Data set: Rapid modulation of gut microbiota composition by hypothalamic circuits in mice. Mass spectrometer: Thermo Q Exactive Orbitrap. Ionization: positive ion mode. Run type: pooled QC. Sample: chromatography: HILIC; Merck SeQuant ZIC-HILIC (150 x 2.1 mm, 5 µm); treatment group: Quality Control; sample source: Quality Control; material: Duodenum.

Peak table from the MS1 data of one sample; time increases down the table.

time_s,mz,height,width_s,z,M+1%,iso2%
742,243.1825,5.2e4,16,-,-,-
742,173.0920,5.1e4,90,-,-,-
742,166.0935,4.7e4,19,-,-,-
742,162.0583,4.0e4,84,-,-,-
742,117.0676,4.0e4,32,-,-,-
742,158.0679,3.7e4,68,-,-,-
742,222.1487,3.5e4,84,-,-,-
742,154.0729,3.3e4,29,-,-,-
742,174.1276,3.2e4,35,-,-,-
742,107.0492,2.5e4,26,-,-,-
745,141.1134,1.2e6,29,-,-,-
745,144.9821,1.2e6,42,-,-,-
745,107.9668,3.2e5,32,-,-,-
745,60.0811,1.9e5,158,-,-,-
745,88.1120,1.8e5,820,-,-,-
745,205.0818,1.6e5,23,-,-,-
745,437.1332,1.3e5,16,-,-,-
745,148.9934,1.2e5,29,-,-,-
745,124.0755,6.6e4,19,-,-,-
745,349.0541,6.2e4,16,-,-,-
745,80.9479,5.8e4,26,-,-,-
745,152.0818,4.9e4,52,-,-,-
745,109.0716,4.7e4,145,-,-,-
745,121.9744,3.6e4,29,-,-,-
745,160.1332,3.5e4,87,-,-,-
745,98.0713,2.9e4,58,-,-,-
745,72.0445,2.6e4,26,-,-,-
748,177.0869,9.3e5,19,1,7,-
748,247.1650,1.3e5,19,-,-,-
748,209.9459,7.5e4,32,-,-,-
748,221.0507,6.3e4,13,-,-,-
748,425.2501,4.8e4,19,-,-,-
748,83.0669,4.4e4,29,-,-,-
748,143.1179,3.4e4,52,-,-,-
748,192.9443,2.7e4,23,-,-,-
752,83.0405,1.6e5,36,-,-,-
752,230.1133,6.4e4,19,-,-,-
752,89.0791,3.6e4,87,-,-,-
755,79.9898,9.5e5,52,-,-,-
755,220.0667,5.2e5,13,-,-,-
755,102.0913,4.2e5,106,-,-,-
755,522.2027,2.9e5,16,-,-,-
755,640.4388,2.9e5,13,-,-,-
755,204.0866,1.2e5,19,-,-,-
755,333.1400,9.0e4,16,-,-,-
755,156.0767,6.7e4,68,-,-,-
755,302.0632,5.5e4,26,-,-,-
755,306.1292,4.9e4,13,-,-,-
755,128.1433,4.0e4,90,-,-,-
755,165.0880,3.8e4,26,-,-,-
755,782.5668,3.1e4,36,-,-,-
755,138.0549,2.9e4,87,-,-,-
755,297.1185,2.5e4,49,-,-,-
758,124.1001,1.0e6,20,-,-,-
758,170.0923,4.6e5,32,1,7,-
758,83.0577,4.3e5,36,-,-,-
758,114.0621,4.0e5,110,-,-,-
758,401.2867,3.5e5,16,1,19,-
758,113.0709,1.7e5,42,-,-,-
758,156.1382,7.8e4,827,-,-,-
758,78.0460,7.7e4,49,-,-,-
758,139.0865,6.7e4,267,-,-,-
758,81.0640,5.8e4,110,-,-,-
758,306.2787,5.2e4,55,-,-,-
758,256.1752,4.6e4,68,-,-,-
758,149.0710,4.3e4,90,-,-,-
758,186.0760,4.2e4,52,-,-,-
758,282.2788,3.4e4,29,-,-,-
758,68.0452,3.1e4,29,-,-,-
758,175.1163,2.9e4,32,-,-,-
758,129.0767,2.6e4,26,-,-,-
758,197.1282,2.6e4,26,-,-,-
758,476.3060,2.6e4,48,-,-,-
761,129.1022,2.6e5,23,-,-,-
761,305.1451,3.8e4,20,-,-,-
761,131.1203,3.8e4,116,-,-,-
764,453.2817,6.6e5,13,1,23,-
764,198.0526,5.7e5,13,-,-,-
764,122.0811,5.5e5,13,-,-,-
764,498.3396,4.5e5,16,1,26,-
764,83.0630,4.0e5,49,-,-,-
764,260.0267,3.5e5,13,-,-,-
764,248.1237,3.1e5,19,-,-,-
764,146.0923,2.4e5,13,-,-,-
764,249.6734,1.3e5,16,-,-,-
764,173.0209,1.2e5,13,-,-,-
764,415.2911,8.2e4,20,-,-,-
764,758.5680,7.0e4,119,-,-,-
764,98.9842,6.1e4,13,-,-,-
764,354.2131,5.2e4,13,-,-,-
764,95.0562,4.8e4,148,-,-,-
764,190.1185,4.2e4,52,-,-,-
764,140.0107,3.9e4,16,-,-,-
764,123.0997,3.7e4,84,-,-,-
764,105.0699,3.6e4,55,-,-,-
764,159.1240,2.6e4,32,-,-,-
768,234.1083,2.9e5,13,-,-,-
768,610.3553,8.0e4,13,-,-,-
768,470.3334,7.2e4,13,-,-,-
768,227.1443,6.1e4,16,-,-,-
771,522.2028,4.6e5,16,-,-,-
771,314.1230,2.4e5,13,-,-,-
771,148.0968,2.2e5,16,-,-,-
771,113.1073,1.7e5,20,-,-,-
771,276.1187,1.7e5,13,-,-,-
771,278.1344,6.1e4,29,-,-,-
771,81.0410,4.6e4,32,-,-,-
771,154.9901,2.7e4,58,-,-,-
774,527.1581,2.0e5,13,-,-,-
774,179.1035,1.5e5,29,-,-,-
774,124.0871,4.4e4,87,-,-,-
774,126.1277,2.9e4,42,-,-,-
777,139.1190,1.1e6,16,-,-,-
777,141.1134,1.0e6,20,-,-,-
777,123.0552,9.0e5,71,-,-,-
777,79.9898,7.5e5,20,-,-,-
777,227.1249,6.9e5,55,1,9,-
777,146.0811,6.8e5,23,-,-,-
777,207.0975,5.7e5,13,-,-,-
777,177.0869,4.4e5,13,-,-,-
777,83.0581,4.3e5,58,-,-,-
777,72.0808,3.9e5,36,-,-,-
777,83.0398,1.5e5,45,-,-,-
777,114.0557,8.9e4,135,-,-,-
777,335.1557,4.4e4,19,-,-,-
777,95.0635,4.4e4,32,-,-,-
777,103.0542,3.5e4,36,-,-,-
777,103.0947,3.2e4,45,-,-,-
777,114.0788,2.8e4,29,-,-,-
781,218.1134,8.4e5,10,-,-,-
781,104.1070,7.8e5,26,1,6,-
781,242.1149,7.2e5,13,-,-,-
781,133.0607,6.2e5,16,-,-,-
781,266.1595,5.5e5,13,-,-,-
781,350.7334,3.6e5,13,-,-,-
781,240.0952,3.4e5,13,-,-,-
781,358.2081,2.1e5,13,-,-,-
781,252.1439,1.4e5,20,-,-,-
781,343.2083,1.0e5,10,-,-,-
781,240.9247,9.1e4,26,-,-,-
781,183.9746,8.2e4,29,-,-,-
781,262.9066,7.4e4,23,-,-,-
781,227.9254,5.2e4,26,-,-,-
781,659.3860,4.8e4,16,-,-,-
781,415.1931,4.5e4,23,-,-,-
781,457.2762,4.2e4,13,-,-,-
781,81.0490,4.2e4,62,-,-,-
781,370.0516,3.5e4,23,-,-,-
781,330.0725,3.2e4,16,-,-,-
781,157.1084,3.2e4,62,-,-,-
784,517.7749,8.3e4,13,-,-,-
787,137.0458,1.2e6,19,-,-,-
787,169.0971,5.3e5,29,1,10,-
787,439.2659,1.2e5,19,-,-,-
787,235.0922,7.7e4,23,-,-,-
787,245.1859,3.3e4,32,-,-,-
787,241.1293,2.7e4,23,-,-,-
787,112.0393,2.6e4,23,-,-,-
790,94.0525,4.3e5,19,-,-,-
790,204.0978,2.3e5,16,-,-,-
790,152.0705,1.6e5,36,-,-,-
790,387.2707,9.1e4,13,-,-,-
790,430.3024,8.2e4,13,-,-,-
790,164.9300,7.6e4,29,-,-,-
790,469.2767,6.0e4,16,-,-,-
790,282.1186,5.5e4,19,-,-,-
790,158.9219,5.4e4,26,-,-,-
790,175.9542,4.0e4,29,-,-,-
790,319.1607,3.9e4,29,-,-,-
790,210.9354,3.9e4,23,-,-,-
790,132.0032,3.7e4,26,-,-,-
790,139.9879,3.6e4,74,-,-,-
790,178.9926,3.4e4,29,-,-,-
790,444.3180,2.6e4,32,-,-,-
794,248.1238,4.0e5,13,-,-,-
794,142.9480,3.6e5,26,-,-,-
794,107.9668,2.1e5,29,-,-,-
794,368.2288,4.8e4,26,-,-,-
794,138.0662,3.3e4,52,-,-,-
797,114.0629,3.0e5,55,-,-,-
797,177.1022,1.9e5,228,-,-,-
797,224.1128,8.8e4,19,-,-,-
797,181.9881,6.9e4,39,-,-,-
797,408.3100,4.7e4,97,-,-,-
797,223.9882,4.2e4,65,-,-,-
797,199.9752,2.5e4,26,-,-,-
800,79.9897,7.2e5,45,-,-,-
800,373.2806,2.3e5,39,-,-,-
800,484.3238,8.0e4,26,-,-,-
800,138.0577,7.3e4,22,-,-,-
800,434.7794,6.1e4,10,-,-,-
800,83.0663,5.4e4,49,-,-,-
800,117.1023,4.4e4,94,-,-,-
800,158.1540,3.7e4,62,-,-,-
803,108.0682,4.5e5,347,-,-,-
803,98.9823,1.5e5,16,-,-,-
803,114.0993,1.1e5,58,-,-,-
803,97.0634,4.7e4,155,-,-,-
803,759.5706,3.3e4,71,-,-,-
807,104.1070,1.1e6,16,-,-,-
